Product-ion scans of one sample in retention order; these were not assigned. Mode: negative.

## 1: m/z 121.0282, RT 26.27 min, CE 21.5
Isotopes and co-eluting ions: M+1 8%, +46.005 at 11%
+++ (30-100%)	121.0283
++ (5-30%)	94.0283
+ (0-5%)	101.0038

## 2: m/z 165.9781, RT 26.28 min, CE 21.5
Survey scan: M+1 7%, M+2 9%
+++ (30-100%)	165.9781
+ (0-5%)	134.0057 150.0082

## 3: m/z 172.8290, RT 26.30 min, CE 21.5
+++ (30-100%)	172.8298
++ (5-30%)	111.0802
+ (0-5%)	59.0122 63.0699 90.0217 91.9475 100.9659 101.0349 127.1116 129.0547 129.0904 129.8781 154.9465 155.0688 155.8860 156.8937

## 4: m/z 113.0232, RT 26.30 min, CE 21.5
+++ (30-100%)	68.9943

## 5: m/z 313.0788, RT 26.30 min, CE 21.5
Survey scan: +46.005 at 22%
+++ (30-100%)	91.0206
++ (5-30%)	75.0073
+ (0-5%)	92.9999 112.9841 163.8395 255.2324 297.0468

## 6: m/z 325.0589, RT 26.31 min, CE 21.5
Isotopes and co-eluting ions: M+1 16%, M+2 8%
+++ (30-100%)	325.0589
++ (5-30%)	162.0247 163.0326
+ (0-5%)	161.0170

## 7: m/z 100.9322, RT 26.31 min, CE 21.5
+++ (30-100%)	100.9322
+ (0-5%)	70.0198

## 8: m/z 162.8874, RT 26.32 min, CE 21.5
+++ (30-100%)	101.9225 116.9267 118.9230 118.9913 119.0488

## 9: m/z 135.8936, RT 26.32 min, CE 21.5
+++ (30-100%)	135.8936
+ (0-5%)	64.9079 64.9811 80.0825 93.0330 127.1026

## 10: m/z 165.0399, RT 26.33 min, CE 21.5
+++ (30-100%)	121.0284 149.0085 165.0406
++ (5-30%)	57.9742 61.8953 134.0060 160.0061
+ (0-5%)	114.8564 161.9977

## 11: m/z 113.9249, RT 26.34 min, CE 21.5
+++ (30-100%)	68.9942 69.9976 113.9249
++ (5-30%)	97.9300
+ (0-5%)	57.0330 59.0485 85.0440

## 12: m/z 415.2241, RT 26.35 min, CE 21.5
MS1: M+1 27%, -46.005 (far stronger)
+++ (30-100%)	169.8902 219.1646 265.0341 276.2710 327.8059 373.9304

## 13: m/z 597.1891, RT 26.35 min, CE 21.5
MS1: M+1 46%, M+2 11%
+++ (30-100%)	115.9194 158.9745
++ (5-30%)	100.9322 112.9842
+ (0-5%)	99.9244

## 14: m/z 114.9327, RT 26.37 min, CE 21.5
+++ (30-100%)	99.9243 114.9328
++ (5-30%)	68.9943 97.9298
+ (0-5%)	71.0123 71.0485

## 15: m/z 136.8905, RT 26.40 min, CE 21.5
+++ (30-100%)	136.8906
++ (5-30%)	93.0331
+ (0-5%)	60.0398 89.0820 120.9300

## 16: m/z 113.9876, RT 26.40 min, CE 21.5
+++ (30-100%)	68.9943 69.9976
++ (5-30%)	97.9299 113.9877
+ (0-5%)	51.0521 57.0332 59.0488

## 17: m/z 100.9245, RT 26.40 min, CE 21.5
+++ (30-100%)	99.9244 100.9246 100.9322
+ (0-5%)	100.8962 100.9024 100.9657 101.0229

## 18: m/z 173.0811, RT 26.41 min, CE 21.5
+++ (30-100%)	111.0802 129.8781 173.0811
++ (5-30%)	59.0124 99.9242 100.9659 116.9274 127.1115 129.0913 155.8862 156.8938
+ (0-5%)	52.9829 57.0330 57.8990 129.0546 145.0333 154.9469

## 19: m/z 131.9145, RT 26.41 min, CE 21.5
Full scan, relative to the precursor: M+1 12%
+++ (30-100%)	115.9194
++ (5-30%)	70.0195 99.9243 100.9321

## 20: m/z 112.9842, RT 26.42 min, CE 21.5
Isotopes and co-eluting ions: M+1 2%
+++ (30-100%)	68.9943
++ (5-30%)	112.9842

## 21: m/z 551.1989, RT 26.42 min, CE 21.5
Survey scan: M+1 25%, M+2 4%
+++ (30-100%)	112.9842
++ (5-30%)	68.9942

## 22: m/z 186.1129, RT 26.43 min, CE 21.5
+++ (30-100%)	125.0958 142.8971 158.8920 186.1127
++ (5-30%)	68.9544 68.9588 141.9041
+ (0-5%)	100.9324 115.9192 127.8881 139.8881 140.8991 156.8940 168.9581

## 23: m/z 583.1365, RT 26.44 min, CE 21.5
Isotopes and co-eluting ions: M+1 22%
+++ (30-100%)	115.9194 144.9224
++ (5-30%)	91.0204 98.9477 100.9321 112.9842 194.1679 304.2075 415.4397 426.2508 484.7173

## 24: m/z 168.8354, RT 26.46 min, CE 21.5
+++ (30-100%)	168.8353
++ (5-30%)	70.9592 125.0958
+ (0-5%)	63.9194 97.0647 100.9659 123.0804 125.0587 134.8640

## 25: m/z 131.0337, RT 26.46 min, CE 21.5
+++ (30-100%)	87.0436 99.9244 113.9250
++ (5-30%)	131.0338

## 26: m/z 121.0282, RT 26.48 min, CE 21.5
+++ (30-100%)	121.0281
++ (5-30%)	71.0627 71.0667
+ (0-5%)	57.0881 62.9402 94.0284 107.9948

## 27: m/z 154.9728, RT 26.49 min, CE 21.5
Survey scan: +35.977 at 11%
+++ (30-100%)	112.9842
++ (5-30%)	58.9900 60.9856 68.9943
+ (0-5%)	110.9420 110.9829 154.9729

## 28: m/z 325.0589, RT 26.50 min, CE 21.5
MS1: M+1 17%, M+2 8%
+++ (30-100%)	162.0247 325.0588
++ (5-30%)	163.0325
+ (0-5%)	161.0169

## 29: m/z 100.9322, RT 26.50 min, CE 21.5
+++ (30-100%)	99.9243 100.9246 100.9322
+ (0-5%)	100.8967 100.9659 101.0236

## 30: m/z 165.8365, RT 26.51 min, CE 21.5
+++ (30-100%)	165.8364
++ (5-30%)	57.9745 134.0063 149.0084 150.0090

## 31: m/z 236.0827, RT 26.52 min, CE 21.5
+++ (30-100%)	103.9189 176.0241 178.0402
++ (5-30%)	87.9238 91.9299 107.9249 133.9767 135.9927 145.9295 161.8836 162.8923 174.0085 188.7873 190.9277 203.8646 203.9400 204.9395 236.0855

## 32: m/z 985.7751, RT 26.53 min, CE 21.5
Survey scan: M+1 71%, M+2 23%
+++ (30-100%)	985.7750
+ (0-5%)	70.0923 255.2333 283.2645

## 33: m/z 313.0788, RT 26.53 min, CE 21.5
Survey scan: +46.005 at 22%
+++ (30-100%)	91.0206
++ (5-30%)	75.0072 297.0471
+ (0-5%)	74.9892 92.9999

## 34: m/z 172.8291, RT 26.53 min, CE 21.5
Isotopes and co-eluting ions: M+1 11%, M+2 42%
+++ (30-100%)	172.8299
++ (5-30%)	111.0802
+ (0-5%)	59.0124 100.9660 112.9832 127.1116 128.8798 129.0541 129.0910 129.8778 155.8857 156.8943

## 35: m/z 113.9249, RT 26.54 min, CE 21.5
+++ (30-100%)	68.9942 69.9976 113.9249
++ (5-30%)	70.8945 97.9298
+ (0-5%)	59.0486 71.0123 80.8967 96.8666

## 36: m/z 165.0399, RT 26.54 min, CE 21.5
+++ (30-100%)	149.0085 165.0401
++ (5-30%)	121.0282 134.0055 150.0086
+ (0-5%)	57.9742 74.9895 96.9590

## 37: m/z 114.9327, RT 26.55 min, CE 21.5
+++ (30-100%)	99.9243 114.9327
++ (5-30%)	68.9943 97.9300
+ (0-5%)	53.0220 62.0159 71.0125 71.0487 93.9740

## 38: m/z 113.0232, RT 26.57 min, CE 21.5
+++ (30-100%)	68.9943

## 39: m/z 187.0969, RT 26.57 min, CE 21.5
+++ (30-100%)	125.0959 142.8970 143.8978 158.8920 159.8929 187.0969
++ (5-30%)	99.9243 115.9194
+ (0-5%)	100.9322 116.9269 129.9353

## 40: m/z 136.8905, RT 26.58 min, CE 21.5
+++ (30-100%)	136.8905
++ (5-30%)	93.0331
+ (0-5%)	63.0045 108.8980 120.9297

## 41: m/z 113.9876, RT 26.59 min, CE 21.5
+++ (30-100%)	68.9943 69.9976
++ (5-30%)	97.9299 113.9875
+ (0-5%)	57.0329 59.0487

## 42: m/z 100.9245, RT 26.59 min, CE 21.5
+++ (30-100%)	100.9246
+ (0-5%)	83.9296

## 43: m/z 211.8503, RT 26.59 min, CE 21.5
+++ (30-100%)	179.8584 180.8582
++ (5-30%)	118.9229 211.8487

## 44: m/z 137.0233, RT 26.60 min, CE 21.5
+++ (30-100%)	93.0332 137.0231
++ (5-30%)	108.0205 120.9301

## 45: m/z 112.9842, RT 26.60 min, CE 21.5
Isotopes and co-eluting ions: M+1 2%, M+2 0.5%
+++ (30-100%)	68.9943
++ (5-30%)	112.9842

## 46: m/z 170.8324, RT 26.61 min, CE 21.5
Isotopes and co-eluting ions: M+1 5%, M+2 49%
+++ (30-100%)	170.8323
++ (5-30%)	127.0751

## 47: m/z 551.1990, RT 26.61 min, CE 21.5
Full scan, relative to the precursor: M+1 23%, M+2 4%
+++ (30-100%)	112.9842
++ (5-30%)	68.9942
+ (0-5%)	70.9764

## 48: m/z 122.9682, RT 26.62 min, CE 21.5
+++ (30-100%)	122.9682
++ (5-30%)	95.0125
+ (0-5%)	52.9732 121.0983

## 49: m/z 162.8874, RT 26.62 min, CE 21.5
+++ (30-100%)	101.9227 118.9228 118.9912 119.0487

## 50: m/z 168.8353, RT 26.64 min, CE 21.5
+++ (30-100%)	168.8353
++ (5-30%)	70.9626 125.0960
+ (0-5%)	71.0489 97.0642 100.9662 125.0594 134.8643

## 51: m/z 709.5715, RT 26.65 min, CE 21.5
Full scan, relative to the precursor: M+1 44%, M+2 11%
+++ (30-100%)	443.3102 709.5714
+ (0-5%)	443.3747

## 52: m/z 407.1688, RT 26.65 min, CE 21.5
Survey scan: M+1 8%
+++ (30-100%)	112.9842
++ (5-30%)	68.9942
+ (0-5%)	94.0213 142.0339 212.0284 308.7735

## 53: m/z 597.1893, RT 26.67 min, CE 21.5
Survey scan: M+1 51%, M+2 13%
+++ (30-100%)	115.9193 158.9745
++ (5-30%)	100.9322 112.9843
+ (0-5%)	70.9589 70.9631

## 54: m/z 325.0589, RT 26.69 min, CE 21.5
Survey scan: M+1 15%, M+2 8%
+++ (30-100%)	162.0247 325.0589
++ (5-30%)	163.0325
+ (0-5%)	70.0179 70.0224 161.0171

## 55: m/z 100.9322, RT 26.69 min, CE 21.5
+++ (30-100%)	100.9322
+ (0-5%)	83.9292

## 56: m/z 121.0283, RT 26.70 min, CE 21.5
+++ (30-100%)	121.0282
++ (5-30%)	70.9451

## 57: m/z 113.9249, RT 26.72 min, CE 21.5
+++ (30-100%)	68.9943 69.9976 113.9249
++ (5-30%)	97.9299
+ (0-5%)	59.0487

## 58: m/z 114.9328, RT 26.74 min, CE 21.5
+++ (30-100%)	99.9243 114.9327
++ (5-30%)	68.9942 70.0926 97.9299
+ (0-5%)	71.0122

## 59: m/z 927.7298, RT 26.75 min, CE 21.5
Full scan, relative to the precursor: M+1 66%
+++ (30-100%)	70.3775 70.3817
++ (5-30%)	84.1408 101.3658 115.5690 121.2756 162.3622 212.7219 316.1861 523.4387 791.5867

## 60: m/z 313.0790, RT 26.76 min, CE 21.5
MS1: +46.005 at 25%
+++ (30-100%)	91.0206
++ (5-30%)	75.0072 297.0473
+ (0-5%)	112.9840 255.2310 280.9172

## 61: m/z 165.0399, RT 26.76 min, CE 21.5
+++ (30-100%)	121.0282 149.0086 165.0405
++ (5-30%)	57.9745 134.0058
+ (0-5%)	51.0603 79.0707 96.9585

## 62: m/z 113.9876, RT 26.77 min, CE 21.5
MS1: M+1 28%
+++ (30-100%)	68.9943 69.9976
++ (5-30%)	97.9299 113.9879
+ (0-5%)	59.0487

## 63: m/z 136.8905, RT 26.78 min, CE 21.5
+++ (30-100%)	136.8906
++ (5-30%)	93.0331
+ (0-5%)	90.9993 99.9242 108.0202 120.9298

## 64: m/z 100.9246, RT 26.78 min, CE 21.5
+++ (30-100%)	99.9243 100.9246 100.9322
++ (5-30%)	100.9441
+ (0-5%)	100.8958 100.9023 100.9659

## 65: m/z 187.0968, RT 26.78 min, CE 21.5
+++ (30-100%)	142.8971 143.8979 158.8921 159.8929 187.0970
++ (5-30%)	70.8794 99.9244 125.0959
+ (0-5%)	57.9742 100.9321 115.9197 116.9276

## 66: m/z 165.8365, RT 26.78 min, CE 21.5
+++ (30-100%)	165.8364
++ (5-30%)	57.9745 134.0060

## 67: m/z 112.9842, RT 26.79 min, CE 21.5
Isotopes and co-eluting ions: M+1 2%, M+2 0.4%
+++ (30-100%)	68.9943
++ (5-30%)	112.9843

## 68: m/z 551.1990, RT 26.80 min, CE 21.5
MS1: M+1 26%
+++ (30-100%)	112.9843
++ (5-30%)	68.9943

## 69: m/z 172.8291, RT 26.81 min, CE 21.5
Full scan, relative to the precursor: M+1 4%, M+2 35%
+++ (30-100%)	172.8298
++ (5-30%)	111.0801
+ (0-5%)	59.0124 61.8985 112.9840 129.0541 129.0909 129.8777 147.9264 155.0703 155.8863 156.8939

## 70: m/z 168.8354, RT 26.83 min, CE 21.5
+++ (30-100%)	168.8353
++ (5-30%)	125.0958
+ (0-5%)	62.0252 93.8763 97.0644 100.9661 125.0594 134.8639

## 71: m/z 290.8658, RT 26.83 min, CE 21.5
+++ (30-100%)	258.8759
++ (5-30%)	112.9842 164.8882
+ (0-5%)	70.9259 70.9301 258.9045

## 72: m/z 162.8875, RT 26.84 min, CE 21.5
+++ (30-100%)	101.9224 118.9230 118.9913 119.0491
++ (5-30%)	50.9346

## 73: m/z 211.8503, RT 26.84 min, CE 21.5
+++ (30-100%)	179.8583 180.8584
++ (5-30%)	70.0330 118.9230 211.8486
+ (0-5%)	167.1069 176.8803

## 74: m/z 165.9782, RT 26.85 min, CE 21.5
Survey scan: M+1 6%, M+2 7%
+++ (30-100%)	165.9781
+ (0-5%)	57.9745 134.0057

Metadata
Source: Solanum lycopersicum
Instrument: Thermo Q Exactive Plus Orbitrap
Preparation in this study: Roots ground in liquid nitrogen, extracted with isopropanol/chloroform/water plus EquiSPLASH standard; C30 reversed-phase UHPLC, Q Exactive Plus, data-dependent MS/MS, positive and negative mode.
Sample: strain: Moneymaker; material: roots; extract: isopropanol/chloroform/methanol lipid extraction; method: C30 reversed phase, negative mode; treatment: control (no waterlogging)
Data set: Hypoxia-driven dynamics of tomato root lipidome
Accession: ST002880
